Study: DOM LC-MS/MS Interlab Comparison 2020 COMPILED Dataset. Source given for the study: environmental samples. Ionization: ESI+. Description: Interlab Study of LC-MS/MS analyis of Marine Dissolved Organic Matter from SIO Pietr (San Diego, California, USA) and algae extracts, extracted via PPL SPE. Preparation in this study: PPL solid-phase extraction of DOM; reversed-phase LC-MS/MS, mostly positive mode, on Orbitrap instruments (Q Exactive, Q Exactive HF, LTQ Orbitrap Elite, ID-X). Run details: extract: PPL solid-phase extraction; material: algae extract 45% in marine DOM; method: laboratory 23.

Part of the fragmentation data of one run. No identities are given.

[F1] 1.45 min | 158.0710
Peak m/z:
158.0038
Int.:
999

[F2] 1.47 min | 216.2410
Peak m/z:
158.0038; 158.9287; 174.9678; 176.9341; 176.9394; 186.9238; 190.9454; 192.9785; 193.9794; 194.9742; 194.9761; 208.9561; 210.9892
Int.:
48; 141; 90; 46; 37; 59; 40; 999; 104; 144; 108; 85; 70

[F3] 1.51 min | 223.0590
Peak m/z:
172.9792; 182.9636; 190.9898; 191.9906; 200.9742; 201.9751; 218.9849; 219.9857; 219.9882; 220.9825
Int.:
48; 100; 178; 51; 247; 45; 999; 224; 33; 75

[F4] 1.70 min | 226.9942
Peak m/z:
151.3805; 158.9650; 176.9698; 181.4642; 215.4582
Int.:
31; 999; 38; 86; 121

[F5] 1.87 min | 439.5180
Peak m/z:
148.1066; 176.9698; 178.1084; 194.1034; 203.0537; 220.0745; 228.0587; 255.1090; 258.1116; 261.0562; 279.0671; 297.0778; 325.1149; 435.7761
Int.:
72; 67; 73; 71; 70; 99; 69; 999; 370; 93; 478; 177; 65; 71

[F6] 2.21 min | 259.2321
Peak m/z:
170.0822; 184.0853; 185.0932; 193.0904; 204.0879; 211.1089; 212.0804; 213.0882; 223.1090; 241.1197; 244.1068; 245.1102
Int.:
75; 74; 34; 32; 116; 77; 89; 146; 238; 67; 999; 108

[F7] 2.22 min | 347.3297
Peak m/z:
176.9698; 241.1198; 245.1103; 259.1304; 260.1337; 266.1615; 317.1362
Int.:
128; 118; 174; 569; 999; 438; 120

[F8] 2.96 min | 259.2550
Peak m/z:
170.0822; 184.0853; 202.1814; 211.1090; 212.0804; 213.0883; 223.1091; 241.1197; 244.1068; 245.1102
Int.:
42; 43; 53; 45; 74; 110; 164; 58; 999; 100

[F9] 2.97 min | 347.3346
Peak m/z:
259.1304
Int.:
999

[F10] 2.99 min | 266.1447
Peak m/z:
173.5733; 259.1304
Int.:
44; 999

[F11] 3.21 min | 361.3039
Peak m/z:
176.0927; 176.9698; 186.0773; 204.0878; 236.1142; 249.0985; 257.2491; 258.0963
Int.:
271; 207; 210; 999; 255; 292; 268; 185

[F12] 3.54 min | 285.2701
Peak m/z:
176.9698; 204.0878; 236.1142; 239.1405; 252.1119; 270.1226
Int.:
323; 653; 546; 305; 359; 999
